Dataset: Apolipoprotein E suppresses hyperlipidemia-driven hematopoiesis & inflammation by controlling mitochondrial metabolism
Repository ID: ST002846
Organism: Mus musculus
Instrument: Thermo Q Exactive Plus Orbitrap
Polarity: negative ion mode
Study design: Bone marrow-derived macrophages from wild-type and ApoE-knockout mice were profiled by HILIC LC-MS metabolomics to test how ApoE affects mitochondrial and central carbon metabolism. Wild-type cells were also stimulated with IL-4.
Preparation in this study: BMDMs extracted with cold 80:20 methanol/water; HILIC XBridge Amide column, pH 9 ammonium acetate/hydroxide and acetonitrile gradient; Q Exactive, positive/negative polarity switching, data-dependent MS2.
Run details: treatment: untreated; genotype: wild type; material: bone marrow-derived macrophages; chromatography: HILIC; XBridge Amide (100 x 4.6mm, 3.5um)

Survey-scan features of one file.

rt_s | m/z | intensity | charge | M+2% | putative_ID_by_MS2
411 | 116.973 | 1.2e6 | - | - |
413 | 174.965 | 3.8e6 | - | - |
413 | 130.889 | 2.0e6 | 1 | 33 |
413 | 128.892 | 1.8e6 | 1 | - |
413 | 94.925 | 1.5e6 | - | - |
413 | 176.962 | 1.3e6 | - | - |
415 | 92.928 | 2.3e6 | - | - |
416 | 61.988 | 3.0e6 | - | - |
416 | 108.902 | 2.1e6 | - | - |
418 | 89.025 | 4.1e6 | - | - |
421 | 61.988 | 3.9e6 | - | - |
423 | 61.988 | 4.2e6 | - | - |
423 | 60.017 | 1.5e6 | - | - |
425 | 94.991 | 2.1e6 | - | - |
427 | 61.988 | 4.3e6 | - | - |
430 | 70.946 | 1.4e6 | - | - |
434 | 94.991 | 2.5e6 | - | - |
434 | 96.987 | 1.2e6 | 1 | - |
439 | 89.025 | 4.6e6 | - | - |
441 | 72.943 | 1.9e6 | - | - |
442 | 70.946 | 2.4e6 | - | - |
444 | 61.988 | 6.1e6 | - | - |
451 | 117.020 | 1.9e6 | - | - | C4H5O4-
453 | 72.943 | 2.8e6 | - | - |
454 | 61.988 | 8.0e6 | - | - |
454 | 70.946 | 3.6e6 | - | - |
458 | 89.025 | 1.1e7 | - | - |
460 | 117.020 | 3.9e6 | - | - | C4H5O4-
460 | 132.868 | 2.2e6 | - | - |
463 | 70.946 | 5.4e6 | - | - |
463 | 72.943 | 4.4e6 | - | - |
463 | 134.866 | 2.7e6 | - | - |
465 | 61.988 | 1.2e7 | - | - |
468 | 128.036 | 2.5e7 | 1 | - | C5H6NO3-
468 | 117.020 | 5.4e6 | 1 | - | C4H5O4-
468 | 132.868 | 3.4e6 | - | - |
468 | 130.889 | 2.1e6 | 1 | 35 |
468 | 128.892 | 1.9e6 | 1 | - |
468 | 252.942 | 1.6e6 | - | - |
468 | 174.965 | 1.5e6 | 1 | 34 |
468 | 330.920 | 1.2e6 | 1 | 47 |
468 | 198.955 | 1.2e6 | - | - |
470 | 173.082 | 1.9e7 | 1 | - |
470 | 215.129 | 7.2e6 | 1 | - |
470 | 208.935 | 6.7e6 | - | - |
470 | 92.928 | 5.1e6 | - | - |
470 | 94.991 | 4.4e6 | 1 | 40 |
470 | 94.925 | 3.9e6 | - | - |
470 | 130.957 | 3.5e6 | - | - |
470 | 210.932 | 2.7e6 | - | - |
470 | 307.113 | 2.3e6 | 1 | 4 |
470 | 162.843 | 2.3e6 | - | - |
470 | 243.088 | 2.1e6 | - | - |
470 | 164.840 | 1.9e6 | - | - |
470 | 147.067 | 1.9e6 | - | - |
470 | 215.093 | 1.8e6 | - | - |
470 | 201.114 | 1.8e6 | 1 | - |
470 | 185.082 | 1.7e6 | - | - |
470 | 161.046 | 1.3e6 | - | - |
470 | 131.035 | 1.2e6 | - | - |
471 | 89.025 | 1.5e8 | 1 | 1 |
471 | 159.067 | 3.9e7 | 1 | - |
471 | 218.104 | 3.5e7 | 1 | 1 | pantothenic acid, C9H17NO5 [M-H]-
471 | 254.080 | 1.8e7 | 1 | 30 |
471 | 221.013 | 1.2e7 | 1 | - |
471 | 145.051 | 4.9e6 | 1 | - | C6H9O4-
471 | 119.035 | 3.8e6 | - | - |
471 | 110.899 | 2.5e6 | - | - |
471 | 322.078 | 2.2e6 | - | - |
471 | 223.061 | 2.1e6 | - | - |
471 | 75.009 | 2.0e6 | - | - |
471 | 115.021 | 1.6e6 | - | - |
471 | 175.062 | 1.3e6 | - | - |
471 | 132.955 | 1.2e6 | - | - |
473 | 187.042 | 8.7e7 | 1 | 1 |
473 | 186.046 | 2.4e7 | 1 | 24 |
473 | 125.001 | 1.1e7 | 1 | 34 |
473 | 108.902 | 3.8e6 | - | - |
473 | 141.017 | 3.3e6 | - | - |
473 | 130.051 | 3.0e6 | 1 | - | C5H8NO3-
473 | 87.009 | 2.1e6 | - | - |
473 | 89.028 | 1.6e6 | - | - |
473 | 103.040 | 1.5e6 | - | - | C4H7O3-
473 | 89.112 | 1.2e6 | - | - |
475 | 89.025 | 2.3e8 | 1 | 1 |
475 | 130.088 | 2.1e7 | 1 | - | C6H12NO2-
475 | 136.892 | 6.3e6 | - | - |
475 | 129.056 | 1.5e6 | - | - |
475 | 146.983 | 1.2e6 | - | - |
476 | 134.895 | 2.0e7 | - | - |
476 | 116.973 | 2.8e6 | - | - |
476 | 226.000 | 2.4e6 | 1 | - |
476 | 135.895 | 2.2e6 | - | - |
476 | 89.022 | 1.4e6 | - | - |
476 | 116.035 | 1.4e6 | - | - |
478 | 165.020 | 1.1e8 | 1 | 1 |
478 | 121.030 | 2.2e7 | 1 | - |
478 | 189.041 | 1.1e7 | 1 | - |
478 | 197.808 | 6.6e6 | 1 | 44 |
478 | 195.811 | 4.8e6 | 1 | - |
478 | 165.838 | 4.1e6 | - | - |
478 | 160.842 | 2.9e6 | - | - |
478 | 162.839 | 2.4e6 | - | - |
478 | 133.051 | 1.9e6 | - | - |
478 | 60.017 | 1.8e6 | - | - |
478 | 80.975 | 1.4e6 | - | - |
478 | 279.005 | 1.2e6 | - | - |
480 | 163.841 | 4.0e6 | - | - |
480 | 155.866 | 1.6e6 | - | - |
480 | 256.060 | 1.4e6 | 1 | 34 |
480 | 167.834 | 1.2e6 | - | - |
481 | 89.025 | 6.6e7 | - | - |
481 | 160.062 | 6.4e6 | 1 | - |
481 | 173.005 | 3.4e6 | 1 | 32 |
481 | 153.869 | 2.8e6 | - | - |
483 | 116.973 | 3.6e6 | 1 | 28 |
483 | 187.038 | 2.1e6 | 1 | 30 |
483 | 277.007 | 1.7e6 | 1 | - |
483 | 258.075 | 1.4e6 | - | - |
485 | 201.026 | 1.2e6 | 1 | - |
485 | 241.031 | 1.2e6 | - | - |
488 | 148.044 | 5.7e6 | 1 | 4 |
490 | 255.822 | 1.2e6 | - | - |
492 | 201.114 | 1.4e6 | 1 | - |
493 | 75.009 | 1.1e7 | 1 | - |
504 | 215.033 | 6.3e7 | 1 | 33 |
504 | 218.033 | 1.3e6 | 1 | - |
505 | 155.002 | 7.2e6 | - | - |
505 | 179.056 | 6.6e6 | 1 | - |
507 | 161.046 | 1.4e6 | 1 | - |
509 | 180.067 | 1.3e7 | 1 | - |
510 | 75.009 | 9.1e6 | - | - |
510 | 165.020 | 5.5e6 | 1 | - |
512 | 124.007 | 1.9e6 | - | - | C2H7NO3S [M-H]-
512 | 130.957 | 1.8e6 | - | - |
514 | 116.072 | 4.7e7 | 1 | - |
517 | 145.051 | 5.2e6 | 1 | - |
519 | 217.003 | 2.2e6 | - | - |
520 | 61.018 | 2.0e6 | - | - |
522 | 304.071 | 1.8e6 | 1 | - |
524 | 124.008 | 2.8e8 | 1 | 4 |
524 | 146.046 | 6.5e6 | 1 | - |
524 | 125.011 | 6.0e6 | - | - |
524 | 125.007 | 1.9e6 | - | - |
524 | 79.957 | 1.3e6 | - | - |
524 | 306.087 | 1.3e6 | 1 | - |
525 | 124.003 | 2.1e6 | - | - |
525 | 206.011 | 1.5e6 | 1 | - |
527 | 286.978 | 7.7e6 | 1 | 11 |
527 | 60.017 | 3.6e6 | - | - |
527 | 249.022 | 2.3e6 | 1 | 10 |
527 | 124.011 | 1.6e6 | 1 | 99 |
529 | 128.035 | 7.3e7 | 1 | 1 |
529 | 197.940 | 3.7e6 | 1 | 36 |
529 | 291.006 | 3.0e6 | 1 | 9 |
529 | 124.003 | 1.9e6 | - | - |
530 | 221.985 | 2.2e7 | 1 | 6 |
530 | 226.013 | 7.4e6 | 1 | 8 |
530 | 319.962 | 2.9e6 | 1 | 17 |
530 | 88.041 | 1.7e6 | - | - | C3H6NO2-
532 | 417.939 | 2.5e6 | 1 | 23 |
534 | 181.072 | 2.3e7 | 1 | 1 | C6H14O6 [M-H]-
534 | 142.975 | 1.3e6 | - | - |
534 | 156.996 | 1.2e6 | - | - |
535 | 156.991 | 2.2e8 | 1 | 7 |
535 | 132.947 | 1.2e7 | 1 | 35 |
535 | 254.968 | 1.1e7 | 1 | 12 |
535 | 352.946 | 7.5e6 | 1 | 20 |
535 | 450.923 | 2.5e6 | 1 | 30 |
535 | 114.056 | 1.9e6 | - | - |
535 | 157.196 | 1.3e6 | - | - |
537 | 241.093 | 1.4e6 | 1 | - |
537 | 101.024 | 1.3e6 | - | - |
539 | 71.014 | 1.9e6 | - | - |
540 | 337.055 | 2.6e6 | 1 | 7 |
544 | 105.019 | 1.4e6 | - | - |
545 | 179.056 | 4.7e7 | 1 | 1 |
545 | 215.033 | 1.6e7 | 1 | 31 |
545 | 239.078 | 1.6e7 | 1 | 2 | C8H15O8-
545 | 119.035 | 1.5e7 | - | - |
545 | 161.046 | 7.2e6 | 1 | - |
545 | 113.025 | 5.1e6 | 1 | - |
545 | 101.024 | 4.8e6 | 1 | - |
545 | 143.035 | 3.3e6 | 1 | - |
545 | 71.014 | 3.3e6 | 1 | - |
545 | 238.994 | 2.4e6 | 1 | 10 |
545 | 131.035 | 1.5e6 | - | - |
545 | 149.046 | 1.3e6 | - | - |
547 | 265.075 | 4.1e6 | 1 | 3 |
547 | 301.052 | 3.1e6 | - | - |
547 | 320.998 | 3.0e6 | 1 | 10 |
547 | 403.001 | 2.3e6 | 1 | - |
549 | 89.025 | 2.3e7 | - | - | C3H5O3-
549 | 60.017 | 4.3e6 | - | - |
549 | 403.084 | 1.7e6 | 1 | - |
550 | 116.973 | 2.5e7 | 1 | 32 |
550 | 321.081 | 5.7e6 | 1 | 3 |
550 | 171.028 | 2.2e6 | - | - |
550 | 141.079 | 2.2e6 | - | - |
552 | 280.979 | 5.7e6 | - | - |
552 | 127.001 | 5.2e6 | - | - |
552 | 198.976 | 3.6e6 | 1 | 33 |
552 | 140.954 | 2.1e6 | - | - |
552 | 141.062 | 2.1e6 | - | - |
552 | 140.971 | 2.0e6 | - | - |
552 | 282.976 | 1.9e6 | - | - |
555 | 140.999 | 1.2e6 | - | - |
557 | 444.986 | 3.2e6 | 1 | 39 |
557 | 135.030 | 1.3e6 | - | - |
558 | 362.982 | 4.8e6 | - | - |
558 | 526.988 | 2.3e6 | 1 | 32 |
558 | 140.973 | 2.1e6 | - | - |
558 | 364.979 | 1.5e6 | 1 | - |
560 | 608.992 | 1.3e6 | 1 | 38 |
560 | 223.032 | 1.3e6 | - | - |
562 | 140.843 | 3.6e6 | - | - |
562 | 291.008 | 1.3e6 | - | - |
563 | 141.064 | 1.9e6 | - | - |
563 | 141.036 | 1.4e6 | - | - |
566 | 141.011 | 5.9e6 | - | - |
568 | 469.030 | 1.0e8 | - | - |
568 | 715.043 | 2.1e7 | 1 | - |
568 | 634.042 | 6.3e6 | 1 | - |
568 | 119.035 | 5.9e6 | - | - |
568 | 756.047 | 2.5e6 | - | - |
568 | 61.228 | 2.3e6 | - | - |
568 | 140.971 | 2.0e6 | - | - |
570 | 551.032 | 6.1e7 | - | - |
570 | 306.027 | 1.8e7 | 1 | - |
570 | 553.037 | 2.4e6 | - | - |
570 | 141.080 | 2.3e6 | - | - |
570 | 61.227 | 1.2e6 | - | - |
571 | 60.017 | 3.2e6 | - | - |
571 | 141.062 | 2.1e6 | - | - |
571 | 838.553 | 1.2e6 | - | - |
573 | 838.052 | 2.4e6 | - | - |
575 | 633.039 | 3.8e7 | - | - |
575 | 797.048 | 8.6e6 | 1 | - |
575 | 717.048 | 1.3e6 | - | - |
575 | 70.340 | 1.3e6 | - | - |
576 | 305.024 | 2.0e8 | - | - |
576 | 387.027 | 1.6e8 | 1 | 2 |
576 | 470.033 | 1.3e7 | - | - |
576 | 879.052 | 3.5e6 | - | - |
576 | 140.972 | 2.3e6 | - | - |
578 | 141.017 | 8.0e8 | - | - |
578 | 224.024 | 1.2e7 | - | - |
578 | 116.973 | 1.2e7 | - | - |
578 | 552.036 | 9.4e6 | - | - |
578 | 119.035 | 6.2e6 | - | - |
578 | 305.005 | 1.4e6 | - | - |
579 | 141.037 | 1.4e6 | - | - |
579 | 223.009 | 1.3e6 | - | - |
583 | 141.191 | 4.6e6 | - | - |
583 | 190.016 | 1.6e6 | - | - |
584 | 403.001 | 3.2e6 | 1 | - |
584 | 141.010 | 2.5e6 | - | - |
584 | 567.008 | 2.4e6 | - | - |
586 | 485.004 | 2.7e6 | - | - |
588 | 170.044 | 1.1e7 | 1 | - |
588 | 580.061 | 1.6e6 | 1 | - |
589 | 416.054 | 3.3e6 | 1 | - |
589 | 334.050 | 3.1e6 | 1 | - |
589 | 252.047 | 2.4e6 | - | - |
589 | 498.056 | 2.2e6 | 1 | - |
589 | 286.061 | 1.3e6 | - | - |
589 | 731.017 | 1.3e6 | 1 | - |
591 | 119.035 | 7.1e6 | - | - |
591 | 88.041 | 6.0e6 | - | - |
591 | 649.012 | 1.9e6 | 1 | - |
591 | 141.035 | 1.4e6 | - | - |
592 | 471.035 | 2.9e6 | - | - |
592 | 320.998 | 2.9e6 | - | - |
594 | 140.956 | 2.3e6 | - | - |
594 | 141.061 | 1.9e6 | - | - |
597 | 200.054 | 9.2e6 | 1 | - |
597 | 118.051 | 4.9e6 | 1 | - |
597 | 141.080 | 2.3e6 | - | - |
597 | 282.057 | 1.6e6 | - | - |
597 | 364.061 | 1.4e6 | - | - |
597 | 446.064 | 1.2e6 | 1 | - |
599 | 141.017 | 8.4e8 | - | - |
601 | 140.954 | 1.9e6 | - | - |
604 | 60.017 | 4.2e6 | - | - |
604 | 141.063 | 2.1e6 | - | - |
606 | 141.191 | 4.3e6 | - | - |
606 | 140.842 | 3.8e6 | - | - |
607 | 141.037 | 1.7e6 | - | - |
610 | 60.017 | 3.7e6 | - | - |
610 | 140.971 | 2.0e6 | - | - |
610 | 308.099 | 1.9e6 | 1 | - |
612 | 141.062 | 2.1e6 | - | - |
614 | 140.998 | 1.3e6 | - | - |
615 | 140.956 | 2.3e6 | - | - |
619 | 156.028 | 2.4e6 | - | - |
623 | 145.062 | 1.0e7 | - | - |
625 | 141.011 | 6.2e6 | - | - |
625 | 140.844 | 2.6e6 | - | - |
628 | 227.065 | 2.5e7 | 1 | 1 |
628 | 145.062 | 2.4e7 | 1 | - | C5H9N2O3-
628 | 309.068 | 8.1e6 | 1 | - |
628 | 391.072 | 6.9e6 | 1 | - |
628 | 473.075 | 4.8e6 | 1 | - |
628 | 127.051 | 2.0e6 | - | - |
628 | 480.123 | 1.8e6 | 1 | - |
630 | 316.117 | 3.8e6 | 1 | - |
630 | 555.079 | 3.4e6 | 1 | - |
630 | 637.084 | 2.1e6 | 1 | - |
630 | 398.121 | 1.9e6 | 1 | - |
630 | 719.088 | 1.6e6 | 1 | - |
630 | 562.128 | 1.4e6 | 1 | - |
632 | 141.081 | 1.9e6 | - | - |
635 | 141.063 | 2.0e6 | - | - |
637 | 141.017 | 8.2e8 | - | - |
637 | 117.019 | 7.6e6 | 1 | - | C4H5O4-
637 | 221.005 | 3.4e6 | - | - |
637 | 303.008 | 2.3e6 | - | - |
637 | 199.023 | 2.3e6 | - | - |
637 | 385.011 | 1.6e6 | - | - |
638 | 143.021 | 6.0e6 | - | - |
638 | 140.842 | 3.5e6 | 1 | - |
638 | 186.039 | 3.0e6 | - | - |
638 | 140.999 | 1.4e6 | - | - |
638 | 467.014 | 1.3e6 | - | - |
640 | 141.192 | 3.9e6 | 1 | - |
641 | 141.026 | 1.4e6 | - | - |
646 | 140.973 | 2.1e6 | - | - |
650 | 140.972 | 2.4e6 | - | - |
651 | 214.049 | 5.7e6 | 1 | - |
651 | 296.052 | 2.4e6 | 1 | - |
651 | 140.844 | 2.2e6 | - | - |
654 | 119.035 | 7.3e6 | - | - |
656 | 141.012 | 6.8e6 | - | - |
656 | 141.061 | 2.0e6 | - | - |
658 | 141.017 | 8.3e8 | - | - |
658 | 223.020 | 1.8e8 | - | - |
659 | 141.022 | 4.4e6 | - | - |
659 | 60.017 | 3.2e6 | - | - |
659 | 141.038 | 1.5e6 | - | - |
659 | 140.998 | 1.4e6 | - | - |
663 | 141.023 | 6.3e6 | - | - |
663 | 305.042 | 1.4e6 | - | - |
664 | 225.024 | 2.4e6 | - | - |
664 | 141.079 | 2.3e6 | - | - |
666 | 332.035 | 3.4e6 | 1 | - |
666 | 60.017 | 3.0e6 | - | - |
666 | 414.038 | 3.0e6 | 1 | - |
666 | 496.041 | 2.7e6 | 1 | - |
666 | 660.049 | 2.0e6 | 1 | - |
666 | 140.954 | 1.8e6 | - | - |
666 | 61.228 | 1.8e6 | - | - |
666 | 124.002 | 1.6e6 | - | - |
666 | 141.193 | 1.6e6 | - | - |
666 | 742.054 | 1.4e6 | 1 | - |
667 | 146.046 | 1.3e7 | 1 | - | C5H9NO4 [M-H]-
667 | 250.031 | 5.8e6 | 1 | - |
667 | 228.049 | 3.5e6 | - | - |
667 | 168.028 | 3.0e6 | - | - |
667 | 578.045 | 2.5e6 | 1 | - |
669 | 141.013 | 3.6e6 | - | - |
669 | 141.062 | 2.4e6 | - | - |
671 | 140.973 | 1.7e6 | - | - |
672 | 142.020 | 3.6e7 | - | - |
672 | 141.191 | 3.7e6 | - | - |
672 | 141.063 | 2.2e6 | - | - |
674 | 116.973 | 5.2e6 | 1 | - |
674 | 141.064 | 1.3e6 | - | - |
679 | 65.015 | 1.2e6 | - | - |
681 | 239.078 | 1.3e7 | 1 | 1 |
681 | 179.056 | 7.3e6 | 1 | - |
681 | 265.075 | 6.2e6 | 1 | 3 |
681 | 301.052 | 4.6e6 | 1 | 33 |
681 | 221.031 | 2.9e6 | 1 | - |
682 | 179.038 | 6.9e6 | 1 | 3 |
682 | 236.016 | 6.0e6 | 1 | - |
682 | 119.017 | 5.3e6 | 1 | - |
682 | 133.015 | 5.0e6 | 1 | - | Malic acid, C4H6O5 [M-H]-
682 | 60.017 | 4.7e6 | - | - |
682 | 318.019 | 2.2e6 | 1 | - |
684 | 132.030 | 4.3e7 | 1 | 1 | C4H7NO4 [M-H]-
684 | 214.034 | 6.2e6 | - | - |
686 | 89.025 | 4.6e6 | - | - |
686 | 88.041 | 2.8e6 | 1 | - |
686 | 154.062 | 2.1e6 | 1 | - | C6H9N3O2 [M-H]-
686 | 215.033 | 1.8e6 | 1 | 31 |
686 | 65.015 | 1.3e6 | - | - |
691 | 60.017 | 4.5e6 | - | - |
696 | 89.025 | 5.4e6 | - | - |
696 | 60.017 | 4.2e6 | - | - |
699 | 128.036 | 1.4e6 | - | - | C5H6NO3-
701 | 88.041 | 2.5e6 | - | - |
704 | 60.017 | 4.2e6 | 1 | - |
709 | 89.025 | 6.3e6 | - | - |
712 | 307.115 | 3.4e6 | 1 | 2 |
714 | 60.017 | 3.9e6 | - | - |
714 | 88.988 | 1.4e6 | 1 | - |
717 | 89.025 | 6.5e6 | - | - |
724 | 156.991 | 6.8e6 | - | - |
726 | 89.025 | 6.4e6 | - | - |
729 | 141.017 | 9.3e7 | - | - |
